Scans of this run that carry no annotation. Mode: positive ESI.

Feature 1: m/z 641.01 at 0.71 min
163.99   442
170.07   314
226.96   457
339.93   400
344.42   471
344.83   357
455.08   328
455.82   371
499.95   357
540.05   342
593.96   428
602.02   599
622.04   428
641.00   999

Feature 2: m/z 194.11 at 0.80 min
80.86   36
105.04   82
133.00   55
133.07   68
135.05   375
170.97   46
176.98   52
183.00   48
183.54   64
183.55   68
194.12   999

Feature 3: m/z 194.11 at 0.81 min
97.99   89
135.05   180
136.04   103
142.98   50
149.08   103
150.09   83
157.00   50
170.12   95
170.98   62
172.96   112
188.96   86
190.15   53
191.12   65
194.12   999

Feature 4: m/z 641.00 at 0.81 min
207.98   303
259.02   314
295.99   427
338.50   337
393.97   337
450.88   303
456.04   393
498.90   359
505.03   337
537.61   314
565.48   438
602.02   618
615.68   427
641.01   999

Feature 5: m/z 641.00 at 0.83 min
136.94   682
245.94   853
297.49   755
421.79   609
455.91   609
464.24   634
470.46   634
474.26   634
475.63   731
522.22   658
566.01   877
587.21   950
597.79   828
602.02   999

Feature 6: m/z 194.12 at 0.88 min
95.09   58
125.08   45
135.05   105
147.07   66
152.54   63
153.94   45
159.05   55
165.02   87
170.97   110
172.10   74
180.49   89
182.98   45
188.98   50
194.12   999

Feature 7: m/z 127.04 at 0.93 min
84.96   591
85.19   67
97.03   78
102.98   144
116.54   94
120.98   166
122.97   67
127.04   999
127.08   55

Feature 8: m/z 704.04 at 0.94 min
344.06   45
354.95   41
376.77   44
471.78   46
479.78   58
492.85   49
538.86   51
594.00   45
602.01   55
614.44   44
621.93   44
622.02   54
644.01   999
645.00   140

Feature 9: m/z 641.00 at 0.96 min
267.93   229
313.21   221
323.24   295
329.35   188
331.96   205
332.25   188
356.87   221
371.80   237
402.24   229
445.26   279
559.48   262
575.93   197
602.03   999
641.02   262

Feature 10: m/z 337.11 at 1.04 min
147.98   65
175.99   72
179.05   98
210.90   52
287.43   121
289.92   77
295.96   49
308.89   85
311.19   54
313.21   62
321.21   57
322.20   75
331.21   147
337.11   999

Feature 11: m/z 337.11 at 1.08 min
165.06   50
179.07   50
245.15   46
276.89   48
292.91   59
303.41   46
310.98   46
313.21   59
322.91   69
332.90   48
333.22   46
335.17   81
337.10   999
337.21   172

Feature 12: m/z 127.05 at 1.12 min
83.10   55
84.96   519
97.03   27
102.98   250
108.05   52
108.16   52
120.99   52
127.04   999

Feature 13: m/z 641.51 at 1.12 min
127.50   706
222.94   465
343.03   586
423.08   568
448.89   534
449.14   534
455.99   500
496.89   999
505.00   517
582.03   534
582.11   500
602.02   844
604.47   465
637.95   431

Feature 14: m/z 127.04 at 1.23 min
84.05   46
84.96   999
101.53   110
102.97   61
109.02   55
120.98   49
127.04   814
127.08   75

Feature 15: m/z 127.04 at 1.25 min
84.96   866
86.96   45
102.97   362
109.03   68
115.95   59
120.98   195
127.04   999

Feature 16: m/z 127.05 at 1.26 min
84.96   686
87.06   63
102.97   87
103.53   106
104.02   68
108.05   54
110.53   80
123.51   78
127.04   999
127.08   47

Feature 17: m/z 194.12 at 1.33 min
84.96   139
93.07   65
118.96   68
119.09   111
134.95   89
135.04   102
143.98   68
149.01   105
158.05   65
172.05   96
178.12   65
179.62   77
183.06   92
194.12   999

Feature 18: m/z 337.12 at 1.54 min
98.10   42
171.00   59
195.01   46
234.82   38
253.47   54
295.20   69
303.24   52
308.91   50
312.93   59
330.93   40
331.21   109
332.91   46
337.10   999
337.20   50

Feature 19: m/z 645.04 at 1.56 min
269.05   398
311.87   265
325.88   255
326.89   265
337.22   337
339.24   306
353.26   265
392.38   255
443.28   275
455.99   255
466.02   296
491.36   367
543.94   357
645.01   999

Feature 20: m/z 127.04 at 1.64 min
81.00   62
81.04   81
84.94   56
84.97   784
86.97   59
100.08   59
104.93   56
104.99   94
109.03   105
127.04   999
127.09   86

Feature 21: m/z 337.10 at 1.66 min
151.10   68
155.99   63
204.04   44
209.03   42
216.93   44
249.03   59
252.92   46
258.00   52
278.89   54
281.10   41
331.21   102
335.22   44
337.11   999
337.27   59

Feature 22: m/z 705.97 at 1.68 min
99.00   72
318.95   80
336.85   83
389.03   83
501.06   97
540.02   97
550.63   72
576.54   103
631.04   75
644.01   999
645.01   250
685.09   94
686.10   78
705.98   258

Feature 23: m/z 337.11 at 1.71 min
189.06   40
218.93   40
222.93   33
235.03   39
256.43   33
268.90   35
295.88   47
296.00   38
312.00   36
316.13   42
320.95   33
331.22   118
337.04   45
337.11   999

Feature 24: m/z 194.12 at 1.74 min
84.96   58
107.05   99
135.04   168
136.94   70
138.07   64
151.04   110
169.98   67
170.98   73
172.99   70
174.98   75
181.49   87
188.13   87
194.07   67
194.12   999

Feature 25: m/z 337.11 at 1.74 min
176.94   45
253.08   29
274.89   40
276.41   49
277.93   42
314.10   58
322.21   29
330.98   55
331.22   104
337.06   29
337.10   999

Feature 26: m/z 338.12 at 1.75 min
154.08   508
176.94   436
219.02   436
270.95   545
272.95   617
290.44   563
294.43   436
306.10   581
322.42   527
327.54   436
331.22   944
334.39   690
338.11   999
338.21   472

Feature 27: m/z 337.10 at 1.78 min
132.01   50
181.06   37
189.86   39
236.69   35
247.92   62
253.02   49
281.98   68
296.57   42
311.90   56
331.22   153
335.14   48
335.17   36
335.23   56
337.11   999

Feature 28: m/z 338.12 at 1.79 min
243.18   270
265.92   337
270.59   378
271.91   283
276.90   310
278.54   297
285.21   432
287.41   297
298.96   283
301.06   418
303.30   310
331.21   351
332.22   364
338.10   999

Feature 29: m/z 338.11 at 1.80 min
112.98   343
169.01   268
219.00   253
248.96   239
252.98   805
275.95   313
295.58   388
302.97   283
314.97   403
317.23   388
331.03   358
331.22   388
338.11   999

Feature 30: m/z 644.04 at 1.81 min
247.93   28
333.91   28
427.03   43
455.42   30
479.85   52
491.91   40
550.94   39
556.37   40
570.03   33
590.16   33
599.45   41
622.02   27
641.00   174
644.01   999

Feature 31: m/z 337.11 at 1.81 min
127.08   43
227.02   80
233.91   51
243.22   64
250.94   43
256.88   67
286.98   62
304.90   54
313.21   91
319.04   88
319.29   43
337.04   48
337.11   999
337.21   54

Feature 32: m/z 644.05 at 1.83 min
252.93   43
331.35   46
348.52   56
399.88   46
401.26   45
414.26   56
565.43   48
572.92   83
574.26   51
602.02   51
612.67   55
641.00   123
644.01   999
644.06   70

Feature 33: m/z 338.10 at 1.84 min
176.04   260
181.02   271
184.01   291
192.53   323
281.80   333
290.13   281
305.02   291
305.79   364
309.47   260
325.86   271
331.22   749
336.05   291
338.11   999
338.21   364

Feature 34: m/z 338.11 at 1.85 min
222.95   452
241.09   476
246.85   476
247.64   666
250.96   999
265.94   595
278.22   738
278.90   833
314.93   595
323.23   666
331.22   714
338.13   428
338.19   524
338.36   547

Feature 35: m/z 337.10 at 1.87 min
95.52   65
156.50   63
193.10   78
202.95   50
273.22   72
275.04   46
287.02   57
287.17   61
292.05   72
295.19   57
316.06   65
317.02   63
331.21   174
337.11   999

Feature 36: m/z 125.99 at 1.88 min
84.05   34
84.96   999
85.97   34
98.00   46
98.07   48
102.98   312
120.97   70
120.99   152
125.99   42
126.06   90

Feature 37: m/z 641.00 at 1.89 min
255.59   421
322.39   264
337.12   339
348.51   272
353.06   215
378.92   231
387.82   281
424.42   239
520.03   223
523.23   297
561.79   256
588.43   289
602.03   363
640.99   999

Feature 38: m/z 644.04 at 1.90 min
189.01   50
314.04   50
317.99   42
322.00   63
336.87   53
374.95   42
410.94   45
433.93   53
556.59   58
595.39   73
602.02   101
641.00   125
641.51   66
644.01   999

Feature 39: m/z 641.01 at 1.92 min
186.02   571
329.61   591
332.21   571
360.90   530
365.01   550
404.32   530
512.42   673
581.99   612
595.77   836
602.01   775
622.03   632
638.09   550
641.01   897
641.06   999

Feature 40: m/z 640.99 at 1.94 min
155.00   166
225.97   204
313.22   160
409.91   287
418.18   215
436.13   188
440.63   226
551.21   166
558.28   210
558.68   221
573.96   193
602.03   248
622.02   160
641.01   999

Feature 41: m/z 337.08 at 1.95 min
129.04   72
232.94   81
245.05   95
258.92   113
267.38   72
279.99   81
290.56   78
291.85   81
310.93   69
313.21   69
313.95   92
331.22   98
337.10   999
337.18   86

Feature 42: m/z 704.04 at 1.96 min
84.92   62
495.97   87
527.37   62
540.41   66
549.87   66
572.35   68
606.40   70
608.52   58
617.84   73
619.44   58
623.03   68
644.01   999
645.02   288
645.06   170

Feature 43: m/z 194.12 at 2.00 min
108.98   74
133.08   81
135.01   88
135.05   138
135.09   78
146.02   81
169.52   98
173.06   101
194.09   64
194.12   999

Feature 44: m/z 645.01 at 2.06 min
211.98   468
216.90   367
296.38   342
478.19   329
500.84   443
501.05   329
519.80   430
520.89   392
530.90   354
538.02   392
622.01   342
641.51   657
642.01   329
645.01   999

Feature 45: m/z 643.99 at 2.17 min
278.14   98
340.88   105
468.18   88
475.96   170
528.01   134
533.84   108
572.99   124
581.77   98
602.02   134
622.03   121
632.28   88
641.00   275
643.90   95
644.02   999

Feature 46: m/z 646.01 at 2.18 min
337.20   47
339.23   43
343.86   57
387.58   43
398.96   58
446.93   47
482.02   43
506.05   45
578.91   57
590.33   53
609.55   52
643.96   138
644.01   999
646.02   55

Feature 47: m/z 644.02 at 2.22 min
266.93   54
268.95   62
337.10   60
338.11   60
434.93   56
446.09   84
508.50   60
541.64   69
578.11   73
602.02   146
609.70   62
613.17   56
643.94   122
644.01   999

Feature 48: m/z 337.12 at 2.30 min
76.94   50
162.02   80
164.15   47
246.92   48
253.04   47
254.00   47
302.62   79
308.92   53
313.21   62
314.90   52
331.22   55
333.95   48
337.07   129
337.11   999

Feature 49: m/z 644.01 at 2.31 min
262.01   47
269.93   47
295.89   45
470.49   45
471.31   54
542.81   51
563.92   58
601.49   45
602.03   54
606.98   48
641.00   226
641.51   99
643.88   54
644.01   999

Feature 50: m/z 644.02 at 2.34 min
184.97   38
288.97   41
309.92   56
429.14   44
464.83   42
477.53   41
527.11   50
538.72   54
602.03   54
631.01   41
641.00   106
641.42   48
641.51   72
644.01   999

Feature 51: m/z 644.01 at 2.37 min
179.53   73
257.44   56
309.97   58
332.81   69
358.20   58
394.13   56
408.90   56
508.90   66
516.28   73
536.12   69
541.87   62
640.94   58
644.01   999
644.08   108

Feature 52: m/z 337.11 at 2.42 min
113.71   71
132.97   80
149.00   74
171.86   89
183.02   77
204.89   71
256.50   83
265.08   68
276.12   92
278.12   125
292.90   95
304.52   89
337.05   149
337.10   999

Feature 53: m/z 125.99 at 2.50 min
76.52   100
84.69   54
84.97   999
85.08   46
102.97   121
102.99   72
109.10   59
115.97   49
120.98   231
125.99   62
126.06   116

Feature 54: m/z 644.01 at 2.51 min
149.06   73
292.10   82
308.91   82
326.50   79
341.23   82
382.88   64
448.99   91
540.01   82
570.96   76
602.03   169
630.68   85
641.52   67
643.92   99
644.01   999

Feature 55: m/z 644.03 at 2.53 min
324.94   82
360.86   87
369.93   93
406.23   95
455.99   76
495.96   84
563.64   84
569.41   76
602.02   158
602.05   125
622.02   106
641.00   87
641.50   106
644.01   999

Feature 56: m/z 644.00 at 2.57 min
215.06   67
230.02   61
231.03   64
231.06   64
331.05   67
333.58   69
409.85   67
526.20   64
547.60   74
601.78   85
602.02   85
641.01   200
643.95   110
644.01   999

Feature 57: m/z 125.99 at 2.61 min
84.05   51
84.97   999
85.04   84
102.98   312
120.98   81
125.99   66

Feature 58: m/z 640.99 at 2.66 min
199.15   654
211.05   545
294.88   690
316.87   527
352.96   581
375.17   527
416.84   509
477.52   708
477.99   708
549.78   545
582.03   563
596.89   581
602.04   999
641.00   908

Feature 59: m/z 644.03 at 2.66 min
243.05   93
369.97   103
401.42   73
406.04   73
442.60   83
456.62   73
461.54   88
479.82   86
515.70   76
518.93   73
602.02   147
622.03   73
641.01   98
644.02   999

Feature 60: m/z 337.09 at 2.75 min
144.01   45
275.90   64
276.96   54
277.87   54
284.04   51
304.07   58
307.13   45
308.97   45
312.92   62
330.82   47
331.22   173
337.03   45
337.10   999
337.19   68

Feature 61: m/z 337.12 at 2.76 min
173.06   58
209.07   65
211.04   65
220.93   65
233.91   58
247.06   65
271.17   63
292.37   72
302.71   74
316.07   65
331.20   63
332.83   65
337.01   116
337.10   999

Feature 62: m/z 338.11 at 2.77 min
139.13   239
169.00   407
205.00   265
208.03   300
220.92   283
226.99   248
239.66   362
258.92   248
277.47   292
289.97   256
304.89   265
307.17   256
331.23   751
338.11   999

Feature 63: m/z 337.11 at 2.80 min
115.00   69
127.73   78
164.99   64
176.95   69
224.94   60
228.52   64
280.19   76
293.48   60
304.97   60
310.92   101
331.22   121
333.01   64
337.11   999
337.20   62

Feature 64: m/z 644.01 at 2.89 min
322.96   64
323.10   64
377.92   75
400.85   62
414.93   60
465.10   60
491.19   66
511.11   60
517.15   58
582.02   99
623.03   60
640.99   113
643.61   105
644.01   999

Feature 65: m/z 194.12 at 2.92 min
107.06   66
135.05   244
135.35   45
167.48   87
169.98   52
171.03   42
175.03   63
181.51   76
181.63   107
193.96   60
194.12   999
194.21   79

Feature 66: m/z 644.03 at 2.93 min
257.11   62
371.21   57
399.03   49
436.57   60
467.01   62
475.94   51
507.07   52
554.88   51
583.09   49
596.78   49
641.01   131
643.84   54
643.90   82
644.01   999

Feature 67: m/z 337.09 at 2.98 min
125.03   75
153.07   57
217.06   64
218.42   66
253.07   70
257.93   57
270.07   48
275.92   68
276.59   73
312.89   64
313.20   125
322.60   64
337.10   999
337.21   84

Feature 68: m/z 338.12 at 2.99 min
110.06   264
190.05   264
194.69   294
222.98   264
237.02   294
273.28   362
288.42   264
310.01   304
311.90   245
314.22   274
320.84   500
321.36   333
338.11   999
338.18   235

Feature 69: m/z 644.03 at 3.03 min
209.15   115
267.48   75
278.96   115
331.22   80
367.79   75
406.90   77
415.09   93
435.37   80
459.39   93
491.03   96
581.39   80
639.44   93
640.99   91
644.01   999

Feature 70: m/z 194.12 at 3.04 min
132.97   65
135.05   65
136.09   89
140.05   108
142.00   92
179.03   71
179.52   86
179.55   86
182.10   148
190.62   77
192.56   83
193.95   74
194.12   999
194.52   111

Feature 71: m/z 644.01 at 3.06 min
254.91   65
370.81   84
385.97   79
402.90   69
489.85   69
495.63   65
504.79   74
533.31   103
560.42   62
568.75   93
624.15   67
641.01   103
644.01   999
644.09   65

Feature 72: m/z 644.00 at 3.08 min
438.97   62
442.87   65
460.18   52
491.93   54
558.63   56
568.31   51
589.60   51
596.21   51
602.03   67
622.02   102
632.30   57
641.01   127
641.95   52
644.01   999

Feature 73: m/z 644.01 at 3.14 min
203.96   70
241.94   55
329.83   51
349.24   53
406.98   55
467.39   57
473.95   51
476.00   51
514.02   57
521.29   57
602.00   74
641.00   191
641.51   130
644.01   999

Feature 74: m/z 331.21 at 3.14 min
120.08   129
144.06   79
201.89   79
205.02   89
213.04   136
248.09   86
249.43   99
252.59   96
288.46   93
290.03   86
290.87   112
315.03   103
329.19   284
331.21   999

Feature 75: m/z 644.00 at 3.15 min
301.16   97
321.06   115
324.05   105
412.99   92
423.21   90
460.83   90
520.82   92
540.02   105
557.35   95
557.49   97
599.29   87
601.06   110
643.91   125
644.01   999

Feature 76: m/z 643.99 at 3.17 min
225.93   47
384.22   47
433.16   48
451.01   56
488.38   67
490.31   47
508.18   47
539.98   51
543.03   56
566.45   65
602.01   79
641.00   117
643.86   67
644.01   999

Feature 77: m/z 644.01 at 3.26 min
226.17   81
365.98   69
401.95   69
537.13   86
578.99   66
587.45   79
598.51   71
601.89   66
602.03   101
612.96   81
641.01   138
641.94   71
643.88   93
644.01   999

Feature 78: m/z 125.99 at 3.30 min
78.63   81
81.03   81
84.96   999
102.98   153
103.53   76
120.98   62
123.56   74
126.06   104

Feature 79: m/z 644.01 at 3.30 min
197.94   67
299.60   74
303.38   70
340.92   65
443.77   74
501.78   70
522.09   67
527.21   81
537.65   67
574.16   76
583.18   88
602.02   121
641.00   79
644.01   999

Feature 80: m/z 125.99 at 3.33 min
84.94   52
84.97   999
85.45   38
86.96   48
93.04   72
102.95   62
102.97   114
103.96   69
125.99   64
126.10   107

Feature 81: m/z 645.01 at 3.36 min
113.00   799
257.41   971
271.97   942
362.93   771
365.79   942
464.85   942
490.88   942
541.00   856
546.12   914
547.96   799
572.99   999
577.02   885
630.10   828
645.00   999

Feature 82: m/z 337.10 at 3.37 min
84.97   60
145.91   66
177.94   83
183.10   63
202.93   98
224.95   78
294.51   81
313.21   127
318.05   121
320.63   109
328.46   66
331.23   75
337.11   999
337.19   72

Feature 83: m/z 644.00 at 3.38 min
152.90   79
169.27   109
276.35   94
313.21   85
339.24   109
347.45   106
435.08   85
463.54   82
525.45   82
606.06   97
641.02   120
641.21   82
642.01   85
644.00   999

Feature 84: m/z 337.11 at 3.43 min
157.10   75
225.59   85
240.95   88
242.94   110
251.17   79
272.12   85
288.98   79
290.88   91
300.01   88
305.53   101
331.22   85
336.87   82
337.11   999
337.16   79

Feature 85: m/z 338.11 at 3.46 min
203.96   309
230.01   257
230.85   309
268.51   360
272.98   309
279.20   329
288.09   391
289.07   299
292.87   257
313.06   309
315.42   433
326.03   257
331.22   680
338.11   999

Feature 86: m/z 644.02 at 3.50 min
253.85   65
374.23   84
396.96   65
422.29   75
493.51   79
511.90   72
527.21   70
562.80   72
586.31   98
597.33   77
602.01   84
641.00   224
644.01   999
644.10   68

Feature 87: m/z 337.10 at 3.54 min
152.98   38
154.94   35
235.21   42
256.12   61
273.00   92
308.91   45
312.91   63
314.99   71
327.30   38
329.20   36
331.14   43
331.22   139
335.15   59
337.10   999

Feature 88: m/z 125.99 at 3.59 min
84.97   999
85.97   46
102.98   189
115.53   66
120.98   72

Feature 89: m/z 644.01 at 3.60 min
158.93   50
201.13   50
315.01   46
337.20   48
458.35   45
476.78   48
549.72   45
582.02   65
602.02   100
610.57   51
617.99   50
641.00   76
642.17   56
644.01   999

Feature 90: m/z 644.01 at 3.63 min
187.12   54
267.06   60
279.91   70
282.62   60
375.02   68
409.02   58
412.79   54
453.52   101
509.26   66
533.98   54
554.67   58
569.61   62
643.94   126
644.01   999

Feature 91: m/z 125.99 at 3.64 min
81.04   78
84.96   999
102.97   314
116.98   78
120.98   65
126.04   94
126.09   55

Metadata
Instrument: impact
Method: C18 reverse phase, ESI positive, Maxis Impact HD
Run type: blank
Title: Malawi Legume Study
